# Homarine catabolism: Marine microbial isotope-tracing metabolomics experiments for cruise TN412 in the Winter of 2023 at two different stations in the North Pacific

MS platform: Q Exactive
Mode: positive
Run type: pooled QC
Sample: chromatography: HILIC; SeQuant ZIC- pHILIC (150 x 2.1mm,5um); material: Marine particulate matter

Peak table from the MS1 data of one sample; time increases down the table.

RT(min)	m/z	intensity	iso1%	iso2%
24.22	218.955	8.2e4	-	-
24.22	219.956	3.7e4	-	-
24.22	97.065	3.5e4	-	-
24.22	539.815	3.3e4	-	-
24.22	494.822	3.1e4	-	-
24.24	163.033	8.2e4	-	-
24.24	70.066	6.9e4	-	-
24.25	124.004	2.8e5	-	-
24.25	99.532	1.3e5	-	-
24.25	124.097	4.3e4	-	-
24.25	84.045	4.1e4	-	-
24.25	85.040	3.8e4	-	-
24.27	89.072	5.8e4	-	-
24.27	117.103	3.7e4	-	-
24.28	80.980	3.1e5	-	-
24.28	88.076	2.4e5	-	-
24.28	114.067	8.6e4	-	-
24.28	86.084	6.7e4	-	-
24.28	300.905	6.3e4	-	-
24.28	100.988	4.5e4	-	-
24.30	350.899	1.2e5	-	-
24.30	111.056	1.0e5	-	-
24.30	245.936	7.0e4	-	-
24.30	246.932	6.9e4	-	-
24.30	376.878	6.2e4	-	-
24.30	288.924	5.5e4	-	-
24.30	143.107	4.5e4	-	-
24.30	399.855	4.4e4	-	-
24.30	138.983	4.3e4	-	-
24.31	137.984	2.1e5	-	-
24.31	284.927	2.0e5	-	-
24.31	140.017	1.2e5	-	-
24.31	286.925	8.2e4	-	-
24.31	326.884	7.4e4	-	-
24.31	123.986	6.2e4	-	-
24.31	170.027	5.5e4	-	-
24.31	127.076	4.2e4	-	-
24.33	77.039	2.0e5	-	-
24.33	203.956	1.5e5	-	-
24.33	165.012	1.1e5	-	-
24.33	116.071	9.2e4	-	-
24.33	102.055	8.8e4	-	-
24.33	126.066	7.9e4	-	-
24.33	482.843	6.9e4	-	-
24.33	90.056	6.6e4	-	-
24.33	94.066	5.9e4	-	-
24.33	226.053	5.5e4	-	-
24.33	111.067	4.7e4	-	-
24.34	229.950	1.3e5	-	-
24.34	416.871	8.8e4	-	-
24.34	140.972	5.8e4	-	-
24.34	123.010	5.6e4	-	-
24.34	72.045	5.0e4	-	-
24.36	242.914	1.5e5	-	-
24.36	94.546	1.3e5	-	-
24.36	210.058	1.3e5	-	-
24.36	105.045	7.0e4	-	-
24.38	424.851	3.0e5	35	-
24.38	217.089	1.7e5	-	-
24.38	160.965	1.3e5	-	-
24.38	391.866	9.2e4	-	-
24.39	216.095	1.5e5	-	-
24.39	123.768	8.1e4	-	-
24.40	86.061	1.9e5	-	-
24.40	480.822	1.6e5	-	-
24.40	144.927	1.2e5	-	-
24.40	214.940	8.6e4	-	-
24.42	359.881	3.2e5	-	-
24.42	159.030	1.6e5	-	-
24.42	61.049	1.1e5	-	-
24.43	113.071	2.9e5	-	-
24.43	334.865	2.2e5	-	-
24.43	546.794	2.0e5	-	-
24.43	83.061	1.9e5	-	-
24.43	160.023	1.2e5	-	-
24.43	103.051	1.1e5	-	-
24.43	96.053	7.9e4	-	-
24.45	414.850	2.4e5	-	-
24.45	442.863	1.9e5	-	-
24.45	94.547	1.1e5	-	-
24.47	399.874	1.9e5	-	-
24.47	418.848	1.6e5	-	-
24.47	93.022	1.4e5	-	-
24.48	504.837	2.1e5	-	-
24.50	215.088	1.9e5	-	-
24.50	171.149	1.2e5	-	-
24.51	781.803	1.6e5	-	-
24.51	110.072	1.5e5	-	-
24.53	560.859	3.2e5	-	-
24.53	465.846	2.5e5	-	-
24.53	100.076	2.0e5	-	-
24.53	455.847	1.8e5	-	-
24.53	128.876	1.5e5	-	-
24.54	572.808	3.3e5	-	-
24.54	433.883	3.2e5	-	-
24.54	518.867	2.8e5	-	-
24.54	532.814	1.6e5	-	-
24.54	540.347	1.5e5	-	-
24.54	571.811	1.5e5	-	-
24.54	359.922	1.5e5	-	-
24.54	129.062	1.3e5	-	-
24.56	440.830	2.4e5	-	-
24.56	126.103	1.7e5	-	-
24.56	647.782	1.5e5	-	-
24.56	94.546	1.5e5	-	-
24.57	129.334	2.8e5	-	-
24.57	71.030	1.7e5	-	-
24.57	72.081	1.5e5	-	-
24.59	855.765	2.3e5	-	-
24.59	400.870	1.7e5	-	-
24.60	874.306	2.1e5	-	-
24.60	76.040	1.8e5	-	-
24.60	212.074	1.7e5	-	-
24.60	886.764	1.6e5	-	-
24.60	113.116	1.2e5	-	-
24.60	122.071	1.2e5	-	-
24.62	498.357	2.5e5	-	-
24.63	232.120	2.8e5	-	-
24.63	832.814	2.2e5	-	-
24.63	102.092	1.7e5	-	-
24.65	748.832	3.6e5	-	-
24.65	128.575	2.7e5	-	-
24.65	750.303	2.6e5	80	-
24.65	863.816	2.2e5	-	-
24.66	709.783	3.6e5	-	-
24.66	823.295	3.5e5	-	-
24.66	572.851	3.0e5	-	-
24.66	580.868	3.0e5	-	-
24.66	793.765	2.9e5	-	-
24.66	292.921	1.7e5	-	-
24.66	815.748	1.5e5	-	-
24.68	854.795	3.6e5	-	-
24.68	550.870	3.4e5	-	-
24.68	708.312	3.3e5	-	-
24.68	317.916	2.0e5	-	-
24.68	529.858	1.7e5	-	-
24.68	594.833	1.4e5	-	-
24.69	666.321	3.2e5	-	-
24.69	802.819	2.5e5	-	-
24.69	678.772	1.8e5	-	-
24.71	509.850	3.2e5	48	-
24.71	613.839	3.1e5	-	-
24.71	542.320	1.5e5	-	-
24.72	425.366	2.3e5	-	-
24.72	82.027	2.2e5	-	-
24.74	689.773	2.9e5	-	-
24.74	624.331	2.8e5	-	-
24.74	865.286	2.5e5	-	-
24.74	593.330	2.1e5	-	-
24.75	634.851	3.6e5	-	-
24.75	594.801	3.5e5	-	-
24.75	572.821	2.9e5	-	-
24.75	615.814	2.5e5	-	-
24.77	529.358	3.0e5	-	-
24.77	855.766	2.9e5	-	-
24.77	399.874	1.3e5	-	-
24.78	750.303	2.6e5	-	-
24.78	185.115	2.2e5	-	-
24.78	102.975	2.0e5	-	-
24.78	699.797	2.0e5	-	-
24.78	700.766	1.7e5	-	-
24.80	251.944	2.7e5	-	-
24.81	553.814	3.6e5	-	-
24.81	677.814	3.4e5	-	-
24.81	835.758	3.1e5	-	-
24.81	874.304	2.8e5	-	-
24.81	88.076	1.9e5	-	-
24.81	447.348	1.8e5	-	-
24.81	227.142	1.6e5	-	-
24.83	885.296	2.8e5	-	-
24.83	140.082	2.0e5	-	-
24.83	128.845	1.9e5	-	-
24.83	509.348	1.8e5	-	-
24.84	866.759	3.2e5	-	-
24.84	540.348	2.5e5	-	-
24.84	253.932	1.5e5	-	-
24.86	426.869	3.0e5	-	-
24.86	71.030	1.8e5	-	-
24.86	215.088	1.5e5	-	-
24.87	98.072	3.4e5	-	-
24.87	126.103	3.1e5	-	-
24.87	781.803	2.9e5	-	-
24.87	554.815	2.3e5	-	-
24.87	124.087	2.1e5	-	-
24.87	99.056	1.6e5	-	-
24.89	84.056	2.5e5	-	-
24.89	217.089	1.6e5	-	-
24.90	93.022	1.8e5	-	-
24.92	86.061	1.4e5	-	-
24.93	122.970	2.1e5	-	-
